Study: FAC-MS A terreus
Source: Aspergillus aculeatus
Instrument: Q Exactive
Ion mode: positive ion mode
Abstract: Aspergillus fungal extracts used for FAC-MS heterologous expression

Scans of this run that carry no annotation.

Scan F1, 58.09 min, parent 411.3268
dominant: 69.0707. major: 81.0706	83.0862	95.0861	191.1068	269.1902	393.3154	411.3269. minor: 57.0708	67.0551	93.0705	107.0860	109.1015	121.1014	123.1172	133.1017	135.1173	145.1016	147.1170	149.1328	157.1017	159.1173	161.0966	161.1326	173.0963	175.1120	215.1434	241.1953	267.1750	268.1822	287.2003.

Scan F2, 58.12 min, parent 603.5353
dominant: 67.0551	69.0708	81.0707	83.0863	95.0862	97.1019	109.1018	121.1016	135.1172. major: 79.0551	93.0706	107.0861	111.1174	123.1173	149.1328	265.2532. minor: 55.0552	57.0708	71.0500	71.0864	85.0656	85.1019	96.0896	97.0654	99.0811	111.0810	125.0966	137.1327	139.1121	151.1482	153.1276	163.1485	165.1644	247.2423	603.5357.

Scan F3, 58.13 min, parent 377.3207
dominant: 69.0707	377.3211. major: 81.0707	83.0863	157.1014	159.1172	251.1799	253.1958. minor: 57.0708	95.0861	107.0860	109.1016	123.1171	171.1171	183.1172	197.1329	211.1484	225.1639	252.1872	293.2267.

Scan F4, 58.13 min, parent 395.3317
dominant: 69.0707. major: 83.0863	251.1799. minor: 57.0708	67.0551	81.0706	95.0862	109.1015	125.1328	157.1017	159.1169	185.1328	196.0583	199.1483	211.1485	213.1639	223.1485	253.1956	269.1903	293.2266	307.2426	311.2375	377.3213	395.3311.

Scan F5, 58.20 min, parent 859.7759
dominant: 81.0707	83.0863	95.0862	109.1017. major: 67.0551	69.0708	71.0864	85.1020	93.0706	97.1019	111.1174	121.1017	123.1173	135.1172	149.1328	265.2530	577.5198	603.5364. minor: 79.0551	85.0656	107.0860	111.0810	137.1330	151.1485	163.1486	165.1643	177.1642	239.2379	247.2428	313.2742	339.2892	578.5232.

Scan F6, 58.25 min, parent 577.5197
dominant: 67.0551	81.0706	83.0863	95.0862	109.1017. major: 57.0708	69.0707	71.0863	85.1019	97.1018	121.1015	123.1173	135.1171. minor: 55.0552	79.0549	85.0655	93.0705	107.0861	111.1173	119.0860	120.9957	137.1327	149.1329	151.1483	173.1330	183.1744	239.2374	247.2425	265.2529	299.1107	577.5189.

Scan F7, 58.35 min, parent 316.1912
dominant: 119.0859	173.1328	201.1277. major: 131.0858	173.0965. minor: 116.0710	145.1014	172.0884	174.1361	202.1310.

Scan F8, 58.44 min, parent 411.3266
dominant: 69.0707. major: 81.0706	83.0862	95.0862	109.1016	173.0964	175.1120	191.1070	393.3157	411.3272. minor: 57.0708	67.0551	70.0740	73.0061	93.0705	97.1018	105.0704	107.0860	114.0735	121.1015	123.1171	131.0859	135.1171	147.1170	148.9929	149.1328	161.0965	161.1324	163.1484	173.1326	227.1438	267.1749	268.1777	269.1906	287.2007	392.3035.

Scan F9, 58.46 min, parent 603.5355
dominant: 67.0551	69.0707	81.0706	83.0863	95.0862	97.1018	109.1017	121.1016	135.1171. major: 55.0551	79.0550	93.0705	107.0861	111.1173	123.1172	149.1328	247.2421	265.2528. minor: 57.0708	71.0864	85.0654	85.1018	97.0654	99.0809	111.0809	137.1327	139.1117	151.1487	153.1276	163.1484	165.1638	603.5351.

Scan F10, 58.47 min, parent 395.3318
dominant: 69.0707. major: 83.0863	211.1484	251.1800. minor: 55.0552	57.0708	67.0551	81.0707	95.0862	109.1018	123.1174	125.1330	145.1016	157.1013	159.1173	173.1328	185.1327	196.0584	199.1486	213.1642	237.1644	252.1834	253.1952	269.1914	293.2269	307.2429	311.2373	376.3091	377.3209	395.3322.

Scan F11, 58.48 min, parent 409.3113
dominant: 69.0707	83.0863	267.1748	391.3004. major: 81.0706	323.1276	335.1278	391.1918	409.3114. minor: 55.0553	57.0708	67.0551	107.0862	121.1018	148.9941	163.1485	202.7986	211.1484	227.1436	265.1590	266.1665	268.1780	284.1773	292.0301	324.1308	336.1312	349.1447	392.3044.

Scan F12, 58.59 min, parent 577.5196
dominant: 81.0706	83.0862	95.0861	109.1017. major: 57.0708	67.0551	69.0707	71.0863	85.1019	97.1018	121.1016	123.1172	135.1171. minor: 55.0552	79.0549	93.0706	107.0861	111.1173	137.1327	149.1327	151.1485	163.1481	165.1642	183.1746	247.2426	265.2527	577.5197.

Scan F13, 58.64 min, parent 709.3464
dominant: 366.1677. major: 166.0478	367.1711.

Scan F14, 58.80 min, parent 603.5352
dominant: 67.0550	69.0707	81.0706	83.0862	95.0861	97.1017	109.1016	121.1015. major: 79.0549	93.0705	107.0860	111.1172	123.1171	135.1170	149.1326	265.2527. minor: 55.0551	57.0707	71.0863	82.0740	96.0894	97.0653	111.0810	122.1047	137.1328	139.1119	151.1483	163.1482	165.1640	177.1637	247.2423	603.5344.

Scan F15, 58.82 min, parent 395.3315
dominant: 69.0707. major: 83.0863	251.1800. minor: 55.0552	57.0708	67.0551	70.0740	81.0706	95.0863	107.0860	109.1017	125.1329	157.1014	159.1171	185.1328	196.0582	197.1326	199.1485	211.1483	213.1639	223.1484	253.1959	269.1906	293.2264	311.2371	377.3213	395.3316.

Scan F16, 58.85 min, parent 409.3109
dominant: 69.0707	83.0862	267.1746	323.1278	391.2998. major: 81.0706	266.1666	335.1279	391.1911	409.3120. minor: 57.0707	73.0073	93.0704	95.0862	107.0860	114.0740	119.0857	121.1014	135.1172	148.9949	163.1481	173.0957	189.0446	199.1122	202.7994	227.1437	254.8672	265.1588	268.1776	274.1290	292.0309	300.8252	324.1317	336.1319	392.3030	396.4481.

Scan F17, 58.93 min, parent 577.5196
dominant: 69.0707	81.0707	83.0863	95.0862. major: 55.0552	57.0708	67.0551	71.0864	85.1019	97.1018	109.1017	121.1016	123.1173	135.1172	577.5212. minor: 79.0550	93.0705	107.0861	111.1175	137.1328	149.1329	183.1747	239.2374	265.2523.

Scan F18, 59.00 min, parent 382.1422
dominant: 166.0477	382.1417. major: 180.0634. minor: 52.9515	62.9746	73.0070	114.0733	132.9606	148.9913	182.0214	202.7977	251.2540	292.0228.

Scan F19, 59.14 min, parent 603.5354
dominant: 67.0551	69.0707	81.0706	83.0862	95.0861	97.1018	109.1017	121.1015. major: 79.0550	93.0705	107.0860	111.1173	123.1171	135.1171	149.1326	265.2529. minor: 55.0552	57.0708	71.0863	85.0655	85.1019	96.0895	97.0653	99.0810	111.0808	125.0963	137.1327	139.1120	151.1484	153.1276	163.1483	165.1640	247.2423	603.5351.

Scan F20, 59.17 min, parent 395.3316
dominant: 69.0707. major: 83.0862	251.1797. minor: 57.0708	67.0551	81.0706	95.0861	109.1018	125.1329	157.1015	159.1172	185.1328	196.0584	199.1482	211.1483	213.1641	225.1643	253.1954	269.1903	293.2267	307.2433	311.2373	377.3204	395.3311.

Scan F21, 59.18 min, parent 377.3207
dominant: 69.0707	377.3204. major: 57.0708	81.0706	83.0863	157.1014	159.1171	251.1798	252.1875	253.1953. minor: 67.0551	95.0861	107.0861	109.1016	123.1172	125.1328	155.0859	171.1169	183.1170	197.1330	199.1485	211.1484	213.1642	223.1483	225.1642	250.1685	293.2269.

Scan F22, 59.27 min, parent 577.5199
dominant: 81.0706	83.0863	95.0862. major: 57.0708	67.0551	69.0707	71.0863	85.1019	97.1018	109.1017	121.1016	123.1172	135.1170. minor: 55.0551	59.0500	79.0550	85.0655	93.0705	96.0895	107.0861	111.1174	137.1327	149.1327	151.1485	163.1482	239.2376	247.2425	265.2532	577.5205.

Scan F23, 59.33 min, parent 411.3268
dominant: 69.0707. major: 81.0706	83.0863	95.0862	107.0861	109.1017	175.1120	191.1069	269.1907	393.3148	411.3274. minor: 55.0552	57.0708	67.0551	93.0706	119.0861	121.1015	125.1329	131.0859	133.1016	135.0810	135.1173	145.1017	147.1172	157.1015	159.1170	161.1327	163.1486	171.1171	173.0966	185.1329	227.1433	241.1954	251.1797	287.2013	394.3201.

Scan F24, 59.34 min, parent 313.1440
dominant: 91.0549. major: 149.0236	173.1328. minor: 92.0583	119.0860	201.1277.

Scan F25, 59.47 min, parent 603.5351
dominant: 67.0551	69.0707	81.0706	83.0863	95.0862	97.1018	109.1017	121.1016	135.1171. major: 79.0550	93.0705	107.0861	111.1173	123.1172	149.1327	265.2529. minor: 55.0552	57.0708	71.0863	82.0740	85.0656	85.1019	97.0654	111.0810	125.0964	137.1327	139.1120	151.1483	163.1484	165.1643	177.1640	247.2424	603.5350.

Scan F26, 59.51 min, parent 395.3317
dominant: 69.0707. major: 83.0862	251.1800. minor: 57.0708	67.0551	70.0740	81.0706	95.0861	109.1017	123.1172	125.1328	157.1014	185.1327	196.0583	197.1328	199.1484	211.1485	213.1641	223.1485	225.1636	253.1956	269.1902	293.2269	307.2422	311.2366	376.3073	377.3205	395.3317.

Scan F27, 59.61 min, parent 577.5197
dominant: 81.0706	83.0862	95.0862	109.1017. major: 57.0708	59.0500	67.0551	69.0707	71.0863	85.1019	97.1018	121.1016	123.1171	135.1171. minor: 55.0551	79.0550	85.0655	93.0705	107.0860	111.1173	137.1326	139.1118	149.1326	151.1483	165.1642	239.2371	247.2423	265.2532	292.0289	376.2829	577.5206.

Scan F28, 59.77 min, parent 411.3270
dominant: 69.0707. major: 81.0706	83.0863	95.0861	107.0860	191.1070	269.1906	393.3161	411.3275. minor: 57.0708	67.0552	93.0706	97.1019	105.0703	109.1017	114.0725	119.0860	121.1017	125.1328	131.0861	135.1173	137.1329	147.1171	157.1016	159.1173	161.1329	163.1485	173.0967	173.1330	175.1121	185.1331	202.7981	251.1805	267.1754	287.2018	292.0328.

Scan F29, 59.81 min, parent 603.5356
dominant: 67.0550	69.0707	81.0706	83.0862	95.0861	109.1016	121.1015	135.1170. major: 93.0705	97.1017	107.0860	111.1173	123.1171	149.1327	265.2527. minor: 55.0551	57.0708	71.0863	79.0550	85.0655	85.1019	96.0894	97.0653	111.0810	137.1326	139.1117	151.1482	163.1481	165.1639	247.2422	603.5358.

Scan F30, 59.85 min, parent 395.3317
dominant: 69.0707. major: 83.0863. minor: 57.0708	67.0550	70.0741	81.0706	95.0861	109.1017	125.1328	157.1015	159.1172	185.1328	196.0583	199.1485	211.1486	213.1642	223.1483	251.1801	252.1831	253.1954	269.1906	293.2270	307.2413	311.2373	377.3213	395.3319.
